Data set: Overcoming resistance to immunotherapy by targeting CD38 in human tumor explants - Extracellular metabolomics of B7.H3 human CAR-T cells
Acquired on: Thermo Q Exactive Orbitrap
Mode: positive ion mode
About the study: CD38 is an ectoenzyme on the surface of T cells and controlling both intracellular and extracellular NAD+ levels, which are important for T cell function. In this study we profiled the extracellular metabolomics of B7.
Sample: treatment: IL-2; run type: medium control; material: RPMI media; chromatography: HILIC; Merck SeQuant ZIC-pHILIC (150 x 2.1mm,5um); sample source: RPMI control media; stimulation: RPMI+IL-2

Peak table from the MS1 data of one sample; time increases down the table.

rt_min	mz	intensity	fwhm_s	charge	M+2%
3.58	204.066	2.8e5	20	-	-
3.60	187.060	2.9e6	15	1	-
3.60	169.050	1.1e6	15	-	-
3.60	120.045	9.2e5	16	-	-
3.60	142.086	6.4e5	16	-	-
3.60	200.103	3.3e5	15	-	-
3.60	130.065	3.3e5	21	-	-
3.61	328.120	4.9e5	12	-	-
3.61	243.117	4.1e5	27	-	-
3.63	121.040	2.0e6	20	-	-
3.63	245.066	1.3e6	14	1	-
3.63	214.071	1.2e6	21	-	-
3.63	215.066	9.5e5	12	-	-
3.63	150.066	5.1e5	14	-	-
3.63	199.048	4.9e5	10	-	-
3.63	399.128	4.0e5	15	-	-
3.63	385.133	3.5e5	10	-	-
3.63	231.098	3.3e5	23	-	-
3.65	182.045	1.4e6	12	-	-
3.65	95.060	1.4e6	16	-	-
3.65	138.019	6.0e5	12	-	-
3.65	102.066	6.0e5	15	-	-
3.65	233.077	4.4e5	12	-	-
3.65	227.055	3.8e5	16	-	-
3.65	152.064	3.2e5	12	-	-
3.67	85.076	2.6e6	6	-	-
3.67	98.071	2.3e6	5	-	-
3.67	116.046	9.3e5	14	-	-
3.67	170.069	8.4e5	15	-	-
3.67	103.050	3.5e5	12	-	-
3.69	145.072	2.7e6	14	-	-
3.69	170.107	6.5e5	14	-	-
3.69	152.076	5.5e5	15	-	-
3.69	193.097	4.4e5	16	-	-
3.71	273.059	1.3e6	14	-	-
3.71	384.129	1.3e6	37	-	-
3.71	214.088	7.5e5	13	-	-
3.71	73.040	6.3e5	14	-	-
3.71	376.142	4.8e5	27	-	-
3.73	118.123	1.4e6	17	-	-
3.73	202.217	1.1e6	130	-	-
3.73	283.104	1.1e6	20	-	-
3.73	286.071	6.3e5	23	1	-
3.73	247.144	6.0e5	15	-	-
3.73	106.065	4.4e5	16	-	-
3.73	215.054	4.1e5	15	-	-
3.73	352.032	3.2e5	13	-	-
3.73	155.054	3.0e5	12	-	-
3.75	346.145	2.7e6	12	-	-
3.75	171.078	1.9e6	17	-	-
3.75	195.081	1.1e6	16	-	-
3.75	115.039	4.5e5	17	-	-
3.75	275.059	4.3e5	14	-	-
3.77	128.954	1.3e6	42	-	-
3.77	86.060	1.2e6	21	-	-
3.77	99.055	1.0e6	14	-	-
3.77	215.103	1.0e6	35	-	-
3.77	118.065	7.5e5	19	-	-
3.77	170.093	7.1e5	15	-	-
3.77	235.008	4.4e5	13	-	-
3.77	131.163	2.9e5	113	-	-
3.79	150.113	2.6e6	20	1	-
3.79	144.102	2.0e6	33	-	-
3.79	209.102	1.2e6	30	-	-
3.79	162.055	1.1e6	14	-	-
3.79	170.023	1.0e6	15	-	-
3.79	170.098	4.9e5	13	-	-
3.79	230.139	4.7e5	37	-	-
3.79	170.104	4.5e5	12	-	-
3.79	248.058	3.2e5	13	-	-
3.81	168.066	3.2e6	20	-	-
3.81	150.055	1.8e6	15	1	-
3.81	307.097	1.6e6	9	-	-
3.81	209.013	3.2e5	52	-	-
3.83	131.034	3.1e6	14	-	-
3.83	113.023	4.3e5	16	-	-
3.83	312.130	3.4e5	17	-	-
3.83	269.046	2.9e5	8	-	-
3.85	151.080	3.6e5	34	-	-
3.89	137.082	1.1e6	9	-	-
3.89	75.055	7.6e5	13	-	-
3.89	187.080	3.4e5	13	-	-
3.89	231.084	3.4e5	28	-	-
3.89	235.137	2.9e5	10	-	-
3.91	124.039	1.6e6	26	1	-
3.91	184.061	5.9e5	23	-	-
3.91	138.055	4.3e5	34	-	-
3.92	220.082	5.7e5	14	-	-
3.92	224.038	3.3e5	13	-	-
3.92	382.158	3.2e5	69	-	-
3.94	343.064	2.0e6	27	1	-
3.94	234.134	1.6e6	42	-	-
3.94	196.064	1.2e6	23	-	-
3.94	116.071	1.1e6	24	-	-
3.94	335.085	8.0e5	35	-	-
3.94	213.087	5.8e5	27	-	-
3.94	279.059	5.0e5	21	-	-
3.94	222.080	3.5e5	24	-	-
3.96	98.071	2.0e6	6	-	-
3.96	101.071	1.2e6	6	-	-
